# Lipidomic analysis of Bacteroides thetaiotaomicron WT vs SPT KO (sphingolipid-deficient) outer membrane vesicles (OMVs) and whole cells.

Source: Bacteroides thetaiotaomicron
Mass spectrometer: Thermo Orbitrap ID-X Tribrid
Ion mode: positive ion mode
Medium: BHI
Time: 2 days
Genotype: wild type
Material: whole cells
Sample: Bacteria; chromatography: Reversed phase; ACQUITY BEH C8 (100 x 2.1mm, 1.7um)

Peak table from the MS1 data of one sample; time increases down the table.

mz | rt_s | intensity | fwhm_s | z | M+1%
493.140 | 338 | 9.9e4 | 3 | - | -
499.157 | 338 | 7.8e4 | 3 | - | -
535.128 | 338 | 7.4e4 | 3 | - | -
549.144 | 338 | 6.7e4 | 3 | - | -
543.127 | 338 | 6.3e4 | 3 | - | -
313.205 | 338 | 6.0e4 | 3 | - | -
679.102 | 338 | 5.3e4 | 3 | - | -
354.232 | 338 | 5.2e4 | 2 | - | -
363.182 | 338 | 2.5e5 | 3 | 1 | 18
295.194 | 338 | 2.2e5 | 3 | 1 | 17
507.155 | 338 | 1.4e5 | 3 | 1 | 24
431.169 | 338 | 1.3e5 | 3 | 1 | 23
377.198 | 338 | 1.3e5 | 3 | 1 | 23
439.168 | 338 | 1.1e5 | 3 | 1 | 22
355.216 | 338 | 9.1e4 | 3 | - | -
513.172 | 338 | 6.1e4 | 2 | - | -
611.114 | 338 | 6.0e4 | 3 | 1 | 26
591.404 | 339 | 2.7e5 | 2 | 1 | 29
555.332 | 339 | 5.4e4 | 2 | - | -
949.588 | 339 | 6.4e4 | 2 | 1 | 50
559.250 | 339 | 5.2e4 | 2 | - | -
519.261 | 340 | 1.7e5 | 3 | 1 | 38
363.172 | 340 | 1.4e5 | 3 | 1 | 20
581.232 | 340 | 1.3e5 | 3 | 1 | 34
573.265 | 340 | 1.3e5 | 3 | 1 | 27
595.247 | 340 | 7.2e4 | 3 | 1 | 35
577.297 | 340 | 7.1e4 | 4 | 1 | 50
663.235 | 340 | 6.4e4 | 3 | 1 | 33
554.463 | 340 | 5.3e4 | 3 | 1 | 31
409.256 | 340 | 1.3e5 | 2 | 1 | 24
649.219 | 340 | 8.6e4 | 3 | 1 | 27
404.301 | 340 | 7.0e4 | 3 | - | -
328.321 | 340 | 5.6e4 | 5 | 1 | 28
667.502 | 341 | 1.2e5 | 4 | 1 | 43
665.487 | 341 | 6.2e4 | 2 | 1 | 43
740.552 | 341 | 8.5e4 | 3 | 1 | 40
256.227 | 341 | 8.4e4 | 2 | - | -
784.579 | 341 | 5.9e4 | 3 | - | -
226.180 | 342 | 2.4e5 | 3 | 1 | 15
221.175 | 342 | 2.0e5 | 3 | 1 | 21
259.190 | 342 | 2.0e5 | 3 | 1 | 15
294.168 | 342 | 1.3e5 | 3 | 1 | 13
222.183 | 342 | 9.6e4 | 3 | 1 | 19
249.170 | 342 | 8.3e4 | 3 | - | -
211.169 | 342 | 2.4e5 | 3 | 1 | 13
334.308 | 342 | 1.3e5 | 3 | 1 | 25
251.181 | 342 | 1.3e5 | 3 | - | -
812.529 | 342 | 1.1e5 | 7 | - | -
696.526 | 342 | 1.1e5 | 3 | 1 | 51
245.175 | 342 | 1.0e5 | 2 | - | -
227.164 | 342 | 9.6e4 | 3 | - | -
220.167 | 342 | 5.6e4 | 2 | - | -
636.479 | 342 | 1.9e5 | 7 | 2 | 77
652.500 | 343 | 1.1e5 | 3 | 1 | 43
284.295 | 344 | 2.2e5 | 2 | 1 | 18
608.473 | 344 | 9.8e4 | 3 | 1 | 43
406.329 | 344 | 1.2e5 | 3 | 1 | 31
338.342 | 344 | 1.1e5 | 3 | 1 | 17
564.447 | 344 | 6.8e4 | 3 | 1 | 32
323.292 | 345 | 5.2e4 | 3 | - | -
733.518 | 346 | 6.3e4 | 3 | 2 | 70
711.506 | 347 | 9.8e4 | 3 | 2 | 74
689.492 | 347 | 1.0e5 | 4 | 2 | 92
679.502 | 348 | 2.8e5 | 4 | 1 | 41
381.298 | 348 | 1.4e5 | 3 | 1 | 21
636.424 | 348 | 8.0e4 | 5 | 1 | 35
667.479 | 348 | 1.4e5 | 3 | 2 | 66
645.466 | 349 | 1.7e5 | 3 | 2 | 72
623.453 | 349 | 1.5e5 | 3 | 2 | 84
962.735 | 350 | 5.9e4 | 6 | 1 | 56
601.440 | 350 | 1.8e5 | 3 | 2 | 57
579.427 | 350 | 1.8e5 | 3 | 2 | 56
557.414 | 352 | 1.5e5 | 3 | 2 | 63
535.400 | 352 | 1.3e5 | 3 | 2 | 66
352.925 | 352 | 1.0e5 | 163 | - | -
335.292 | 352 | 8.7e4 | 3 | 1 | 21
814.544 | 352 | 2.3e5 | 7 | 1 | 50
513.387 | 352 | 1.1e5 | 2 | 2 | 66
371.101 | 352 | 9.9e4 | 3 | 1 | 27
554.176 | 352 | 6.6e4 | 3 | 1 | 36
650.439 | 353 | 2.8e5 | 4 | 1 | 38
491.374 | 353 | 8.0e4 | 3 | 2 | 79
341.305 | 354 | 1.9e5 | 3 | 1 | 24
665.500 | 354 | 1.7e5 | 7 | - | -
359.316 | 354 | 1.6e5 | 3 | 1 | 21
876.662 | 355 | 6.3e4 | 3 | 1 | 46
826.545 | 355 | 1.1e5 | 6 | 1 | 39
491.292 | 356 | 2.4e5 | 3 | 1 | 28
666.002 | 356 | 1.3e5 | 8 | 2 | 44
832.636 | 356 | 6.1e4 | 3 | 1 | 52
343.210 | 356 | 1.2e5 | 14 | - | -
788.610 | 356 | 6.6e4 | 3 | 1 | 46
578.476 | 357 | 8.7e4 | 4 | 1 | 28
744.584 | 357 | 7.5e4 | 3 | 1 | 41
679.503 | 358 | 2.7e5 | 3 | 1 | 39
700.557 | 358 | 7.3e4 | 3 | 1 | 52
681.518 | 358 | 3.5e5 | 4 | 1 | 36
332.892 | 358 | 1.6e5 | 177 | - | -
656.531 | 359 | 8.4e4 | 3 | 1 | 34
406.896 | 359 | 1.1e5 | 95 | - | -
612.505 | 360 | 7.1e4 | 3 | 1 | 32
690.519 | 360 | 5.5e4 | 3 | 1 | 42
568.479 | 360 | 5.5e4 | 3 | 1 | 32
368.425 | 361 | 2.0e5 | 3 | 1 | 26
594.413 | 361 | 8.3e4 | 3 | 1 | 30
797.482 | 361 | 8.8e4 | 4 | 1 | 41
693.518 | 362 | 2.8e5 | 9 | - | -
652.455 | 362 | 2.0e5 | 4 | 1 | 37
1020.778 | 363 | 5.5e4 | 6 | 1 | 61
694.521 | 365 | 2.3e5 | 12 | - | -
519.406 | 365 | 8.2e4 | 7 | - | -
279.159 | 365 | 7.8e4 | 3 | 1 | 20
828.560 | 366 | 2.4e5 | 3 | 1 | 41
429.240 | 366 | 9.5e4 | 2 | 1 | 29
409.293 | 366 | 8.7e4 | 5 | 1 | 38
636.424 | 366 | 6.2e4 | 3 | 1 | 33
358.308 | 367 | 2.6e5 | 2 | 1 | 24
336.326 | 367 | 2.5e5 | 2 | 1 | 18
319.300 | 367 | 6.0e4 | 3 | - | -
377.248 | 367 | 1.7e5 | 3 | 1 | 21
580.491 | 367 | 1.2e5 | 4 | 1 | 40
369.352 | 367 | 1.0e5 | 3 | 1 | 34
578.476 | 367 | 8.6e4 | 3 | 1 | 36
695.524 | 367 | 6.6e4 | 7 | - | -
643.489 | 368 | 1.3e5 | 4 | 1 | 44
695.023 | 368 | 1.3e5 | 6 | 1 | 17
479.211 | 368 | 5.8e4 | 15 | - | -
575.434 | 370 | 7.2e4 | 3 | 1 | 36
799.497 | 370 | 5.5e4 | 7 | 1 | 41
592.492 | 371 | 1.0e5 | 6 | 1 | 39
393.298 | 372 | 1.6e5 | 2 | 1 | 22
371.316 | 372 | 1.3e5 | 3 | 1 | 21
436.340 | 372 | 9.1e4 | 2 | 1 | 27
483.324 | 373 | 7.5e4 | 3 | 1 | 46
478.368 | 374 | 2.3e5 | 3 | 1 | 32
650.440 | 374 | 8.7e4 | 3 | 1 | 41
462.257 | 374 | 6.6e4 | 14 | - | -
461.255 | 376 | 3.4e5 | 13 | - | -
452.870 | 376 | 1.8e5 | 51 | - | -
1078.819 | 376 | 6.0e4 | 8 | 1 | 55
548.427 | 377 | 1.1e5 | 8 | 2 | 76
456.299 | 377 | 5.7e4 | 14 | - | -
484.856 | 378 | 6.5e4 | 78 | - | -
790.454 | 378 | 5.9e4 | 4 | 1 | 46
707.534 | 379 | 1.9e5 | 6 | 1 | 40
773.428 | 379 | 6.9e4 | 4 | 1 | 42
513.397 | 379 | 5.8e4 | 3 | 1 | 47
757.450 | 380 | 5.2e4 | 4 | 1 | 39
666.471 | 380 | 3.2e5 | 4 | 1 | 40
427.282 | 380 | 2.5e5 | 11 | - | -
405.300 | 380 | 1.2e5 | 11 | - | -
594.507 | 381 | 2.6e5 | 6 | 1 | 36
323.226 | 381 | 2.0e5 | 3 | 1 | 22
391.213 | 381 | 2.0e5 | 3 | 1 | 21
405.229 | 381 | 1.1e5 | 3 | 1 | 20
723.542 | 381 | 1.1e5 | 8 | 2 | 85
657.505 | 381 | 1.0e5 | 4 | 1 | 51
450.873 | 381 | 9.7e4 | 50 | - | -
473.216 | 381 | 9.2e4 | 3 | 1 | 18
436.340 | 381 | 9.0e4 | 3 | - | -
521.171 | 381 | 7.8e4 | 3 | 1 | 34
256.227 | 381 | 7.5e4 | 2 | - | -
577.175 | 381 | 7.2e4 | 3 | - | -
467.199 | 381 | 7.2e4 | 3 | - | -
355.252 | 381 | 7.1e4 | 3 | 1 | 26
383.247 | 381 | 6.4e4 | 2 | - | -
563.160 | 381 | 6.2e4 | 3 | 1 | 27
840.437 | 381 | 6.1e4 | 3 | 1 | 40
639.146 | 381 | 5.8e4 | 3 | - | -
527.188 | 381 | 5.5e4 | 3 | - | -
535.187 | 381 | 1.1e5 | 3 | 1 | 24
459.201 | 381 | 1.1e5 | 3 | 1 | 32
453.184 | 381 | 8.0e4 | 4 | 1 | 23
428.285 | 381 | 6.9e4 | 10 | - | -
437.288 | 381 | 1.6e5 | 3 | 1 | 26
592.491 | 381 | 1.1e5 | 4 | 1 | 40
432.332 | 381 | 9.1e4 | 3 | - | -
572.525 | 382 | 5.2e4 | 7 | - | -
769.547 | 384 | 6.1e4 | 3 | 2 | 81
713.424 | 384 | 5.6e4 | 4 | 1 | 36
453.394 | 385 | 9.6e4 | 4 | 1 | 39
747.534 | 385 | 8.5e4 | 3 | 2 | 76
730.450 | 385 | 5.2e4 | 4 | 1 | 30
725.521 | 385 | 1.2e5 | 3 | 2 | 62
334.308 | 386 | 3.2e5 | 3 | 1 | 18
703.508 | 386 | 1.5e5 | 3 | 2 | 91
681.495 | 387 | 1.9e5 | 3 | 2 | 75
659.482 | 387 | 2.5e5 | 3 | 2 | 65
606.507 | 387 | 6.0e4 | 7 | 1 | 38
700.453 | 387 | 5.2e4 | 3 | 1 | 32
637.469 | 388 | 2.7e5 | 3 | 2 | 74
577.447 | 389 | 1.4e5 | 8 | - | -
417.300 | 389 | 5.1e4 | 11 | 1 | 39
615.455 | 389 | 2.5e5 | 3 | 2 | 75
431.244 | 389 | 1.7e5 | 14 | 1 | 18
593.442 | 390 | 2.8e5 | 3 | 2 | 67
439.282 | 390 | 1.3e5 | 8 | 1 | 28
571.429 | 391 | 2.3e5 | 4 | 2 | 70
577.949 | 391 | 8.8e4 | 8 | 2 | 39
624.424 | 391 | 5.7e4 | 3 | 1 | 40
568.470 | 392 | 3.6e5 | 3 | 1 | 37
549.415 | 392 | 2.6e5 | 4 | 2 | 66
752.563 | 392 | 9.3e4 | 8 | 2 | 88
1036.772 | 392 | 5.8e4 | 4 | 1 | 55
650.439 | 392 | 5.6e4 | 7 | 1 | 39
527.403 | 393 | 2.2e5 | 3 | 2 | 49
640.401 | 393 | 1.7e5 | 3 | 1 | 38
505.390 | 393 | 1.5e5 | 3 | 2 | 61
454.851 | 393 | 1.0e5 | 93 | - | -
992.746 | 393 | 9.4e4 | 3 | 1 | 59
442.868 | 393 | 8.5e4 | 94 | - | -
707.534 | 393 | 6.6e4 | 4 | 1 | 41
376.298 | 393 | 2.7e5 | 3 | 1 | 21
303.305 | 393 | 2.1e5 | 3 | 1 | 29
468.867 | 393 | 1.6e5 | 93 | - | -
270.921 | 393 | 1.3e5 | 134 | - | -
282.279 | 393 | 6.2e4 | 4 | - | -
483.377 | 394 | 1.1e5 | 2 | 2 | 53
948.720 | 394 | 7.7e4 | 3 | 1 | 66
701.619 | 394 | 7.7e4 | 2 | 1 | 50
422.294 | 394 | 7.0e4 | 3 | - | -
268.264 | 394 | 6.0e4 | 3 | - | -
580.398 | 394 | 1.2e5 | 3 | 1 | 32
485.857 | 394 | 5.4e4 | 78 | - | -
854.453 | 394 | 5.2e4 | 3 | - | -
904.694 | 395 | 8.7e4 | 3 | 1 | 57
461.364 | 395 | 7.3e4 | 2 | 2 | 40
488.900 | 395 | 7.1e4 | 78 | - | -
860.667 | 396 | 1.1e5 | 3 | 1 | 43
441.278 | 396 | 5.4e4 | 5 | - | -
680.486 | 396 | 3.3e5 | 7 | 1 | 42
712.414 | 396 | 2.2e5 | 3 | 1 | 31
729.404 | 396 | 1.0e5 | 3 | 1 | 40
330.699 | 396 | 9.1e4 | 3 | 2 | 33
774.384 | 396 | 6.9e4 | 2 | 1 | 43
551.429 | 396 | 6.8e4 | 4 | 1 | 38
720.412 | 396 | 5.4e4 | 2 | - | -
706.397 | 397 | 1.3e5 | 3 | 1 | 34
631.435 | 397 | 8.7e4 | 3 | 1 | 30
372.907 | 397 | 5.9e4 | 117 | - | -
771.466 | 397 | 1.1e5 | 4 | 1 | 36
816.641 | 397 | 1.1e5 | 3 | 1 | 50
608.523 | 398 | 1.3e5 | 3 | 1 | 42
772.615 | 398 | 1.0e5 | 3 | 1 | 49
787.443 | 399 | 1.3e5 | 3 | 1 | 40
728.589 | 399 | 9.4e4 | 3 | 1 | 52
804.470 | 399 | 9.3e4 | 3 | 1 | 47
527.413 | 399 | 7.8e4 | 3 | 1 | 35
684.563 | 400 | 8.8e4 | 3 | 1 | 49
470.840 | 400 | 5.4e4 | 92 | - | -
628.195 | 401 | 1.2e5 | 3 | 1 | 56
664.455 | 401 | 7.2e4 | 4 | 1 | 30
504.838 | 401 | 6.3e4 | 77 | - | -
640.536 | 401 | 7.9e4 | 3 | 1 | 38
444.307 | 402 | 7.4e4 | 15 | - | -
596.510 | 402 | 7.3e4 | 3 | 1 | 39
606.469 | 402 | 1.6e5 | 8 | 2 | 69
642.413 | 402 | 1.3e5 | 5 | 1 | 43
781.584 | 402 | 7.8e4 | 8 | - | -
756.503 | 403 | 1.7e5 | 6 | 1 | 40
875.580 | 403 | 8.8e4 | 10 | - | -
275.164 | 403 | 3.4e5 | 9 | 1 | 16
477.369 | 403 | 3.3e5 | 13 | 1 | 27
744.466 | 403 | 1.9e5 | 7 | 1 | 42
727.440 | 404 | 2.1e5 | 8 | 1 | 42
503.268 | 404 | 6.7e4 | 9 | - | -
876.584 | 404 | 6.4e4 | 6 | 1 | 43
450.358 | 404 | 6.0e4 | 11 | - | -
782.086 | 404 | 5.9e4 | 7 | 2 | 59
692.486 | 404 | 1.4e5 | 9 | - | -
765.387 | 404 | 9.3e4 | 6 | 1 | 46
749.421 | 404 | 8.7e4 | 7 | 1 | 45
638.439 | 405 | 2.5e5 | 3 | 1 | 48
652.419 | 405 | 7.0e4 | 11 | 1 | 50
818.518 | 406 | 2.3e5 | 3 | 1 | 41
536.854 | 406 | 5.8e4 | 35 | - | -
705.461 | 406 | 7.2e4 | 3 | 1 | 38
676.399 | 406 | 8.5e4 | 3 | 1 | 32
692.364 | 406 | 6.1e4 | 3 | - | -
441.317 | 407 | 8.6e4 | 7 | - | -
693.490 | 407 | 6.2e4 | 9 | - | -
560.504 | 407 | 6.1e4 | 3 | - | -
364.908 | 408 | 8.3e4 | 176 | - | -
419.300 | 408 | 6.2e4 | 6 | - | -
441.280 | 408 | 9.3e4 | 4 | - | -
284.937 | 409 | 5.2e4 | 94 | - | -
563.428 | 409 | 1.8e5 | 8 | 1 | 36
386.864 | 409 | 1.1e5 | 95 | - | -
474.884 | 409 | 9.6e4 | 77 | - | -
392.881 | 409 | 6.9e4 | 93 | - | -
374.880 | 409 | 5.2e4 | 89 | - | -
428.852 | 410 | 8.4e4 | 48 | - | -
558.473 | 410 | 7.8e4 | 8 | 1 | 47
489.313 | 410 | 2.0e5 | 3 | 1 | 32
282.905 | 410 | 1.0e5 | 177 | - | -
478.839 | 410 | 5.8e4 | 75 | - | -
678.471 | 410 | 5.4e4 | 3 | - | -
664.455 | 410 | 5.6e4 | 4 | 1 | 36
801.459 | 412 | 3.2e5 | 3 | 1 | 41
541.429 | 412 | 2.1e5 | 3 | 1 | 27
839.406 | 412 | 9.2e4 | 3 | 1 | 35
645.451 | 412 | 7.9e4 | 4 | 1 | 36
818.485 | 412 | 2.7e5 | 3 | 1 | 47
823.441 | 412 | 5.8e4 | 3 | 1 | 54
453.394 | 412 | 9.7e4 | 4 | 1 | 32
623.476 | 412 | 5.3e4 | 4 | 1 | 34
616.395 | 413 | 1.5e5 | 4 | 1 | 32
700.348 | 413 | 7.3e4 | 4 | 1 | 36
638.377 | 413 | 6.7e4 | 3 | 1 | 33
632.360 | 413 | 6.5e4 | 4 | 1 | 34
678.366 | 413 | 5.8e4 | 4 | 1 | 47
782.518 | 413 | 5.7e4 | 4 | 1 | 41
565.444 | 414 | 1.6e5 | 4 | 1 | 30
694.502 | 414 | 1.5e5 | 4 | 1 | 38
635.489 | 414 | 1.4e5 | 8 | 2 | 72
582.453 | 414 | 1.6e5 | 3 | 1 | 28
471.287 | 415 | 1.3e5 | 11 | - | -
887.638 | 415 | 9.0e4 | 7 | 1 | 65
785.481 | 415 | 1.4e5 | 6 | 1 | 42
726.438 | 416 | 7.1e4 | 3 | 1 | 68
685.492 | 416 | 5.5e4 | 3 | - | -
814.545 | 416 | 1.1e5 | 3 | 1 | 40
576.323 | 416 | 6.0e4 | 15 | - | -
491.385 | 416 | 5.7e4 | 8 | 1 | 34
785.419 | 417 | 2.8e5 | 3 | 1 | 48
923.376 | 417 | 1.2e5 | 4 | 1 | 42
915.377 | 417 | 1.0e5 | 4 | 1 | 40
521.418 | 417 | 9.9e4 | 3 | 1 | 23
782.411 | 417 | 9.9e4 | 3 | 2 | 63
760.429 | 417 | 6.6e4 | 2 | 2 | 73
951.348 | 417 | 6.5e4 | 3 | 1 | 42
864.380 | 417 | 5.9e4 | 4 | 1 | 44
909.360 | 417 | 1.9e5 | 3 | 1 | 47
861.405 | 417 | 1.4e5 | 4 | 1 | 42
929.393 | 417 | 7.7e4 | 3 | 1 | 38
771.420 | 417 | 7.3e4 | 2 | 2 | 56
838.440 | 417 | 5.5e4 | 4 | - | -
800.397 | 417 | 5.3e4 | 3 | 2 | 96
832.534 | 419 | 2.1e5 | 4 | 1 | 49
792.500 | 419 | 2.2e5 | 3 | 1 | 39
876.453 | 419 | 8.6e4 | 3 | 1 | 51
814.482 | 419 | 7.6e4 | 3 | 1 | 33
510.488 | 419 | 5.9e4 | 4 | - | -
938.423 | 419 | 5.4e4 | 4 | 1 | 48
808.465 | 420 | 2.1e5 | 4 | 1 | 54
656.429 | 420 | 1.7e5 | 4 | 1 | 40
719.477 | 420 | 5.3e4 | 3 | 1 | 35
704.381 | 420 | 6.4e4 | 5 | 1 | 40
688.416 | 421 | 6.7e4 | 4 | 1 | 41
450.873 | 421 | 5.9e4 | 17 | - | -
647.463 | 422 | 1.1e5 | 3 | 1 | 32
246.944 | 422 | 7.5e4 | 162 | - | -
621.432 | 423 | 5.4e4 | 7 | - | -
643.490 | 423 | 5.4e4 | 3 | - | -
572.489 | 423 | 2.3e5 | 3 | 1 | 30
537.452 | 423 | 6.4e4 | 3 | 1 | 39
256.906 | 424 | 9.5e4 | 95 | - | -
324.893 | 425 | 1.4e5 | 94 | - | -
690.414 | 427 | 8.4e4 | 3 | 1 | 40
670.525 | 427 | 5.7e4 | 4 | 1 | 50
706.379 | 427 | 5.2e4 | 3 | 1 | 58
780.648 | 428 | 5.1e4 | 4 | 1 | 52
664.510 | 428 | 1.1e5 | 6 | 2 | 65
666.471 | 428 | 8.1e4 | 5 | 1 | 43
556.457 | 428 | 5.6e4 | 3 | 1 | 43
539.374 | 428 | 8.7e4 | 3 | 1 | 41
776.334 | 428 | 6.8e4 | 7 | 1 | 40
596.469 | 429 | 2.1e5 | 2 | 1 | 35
799.497 | 429 | 1.5e5 | 3 | 1 | 43
646.376 | 429 | 1.5e5 | 7 | 1 | 34
728.379 | 429 | 6.2e4 | 7 | - | -
637.492 | 429 | 3.0e5 | 6 | 1 | 37
692.381 | 429 | 1.4e5 | 7 | - | -
796.534 | 429 | 9.3e4 | 7 | 1 | 51
782.351 | 429 | 6.5e4 | 7 | 1 | 40
714.363 | 430 | 1.6e5 | 7 | 1 | 39
521.258 | 430 | 7.8e4 | 17 | - | -
479.371 | 430 | 6.6e4 | 7 | - | -
828.560 | 430 | 1.5e5 | 3 | 1 | 52
706.502 | 430 | 1.4e5 | 3 | 1 | 37
653.396 | 430 | 6.2e4 | 6 | - | -
611.438 | 430 | 5.8e4 | 7 | - | -
887.637 | 430 | 7.1e4 | 13 | - | -
784.497 | 430 | 5.4e4 | 4 | - | -
699.507 | 431 | 3.2e5 | 3 | 1 | 47
659.467 | 431 | 1.5e5 | 3 | 1 | 33
921.610 | 431 | 1.2e5 | 13 | - | -
579.460 | 431 | 2.3e5 | 7 | 1 | 38
620.429 | 431 | 1.2e5 | 12 | - | -
693.385 | 431 | 5.9e4 | 6 | - | -
537.413 | 432 | 1.3e5 | 3 | 1 | 30
824.487 | 432 | 6.8e4 | 7 | - | -
922.613 | 432 | 7.9e4 | 15 | 1 | 52
706.397 | 432 | 7.4e4 | 7 | - | -
525.508 | 432 | 6.9e4 | 6 | - | -
953.442 | 432 | 6.2e4 | 7 | - | -
564.496 | 432 | 5.4e4 | 3 | - | -
814.499 | 432 | 5.2e4 | 2 | - | -
467.410 | 433 | 2.4e5 | 7 | 1 | 40
652.393 | 433 | 1.2e5 | 7 | - | -
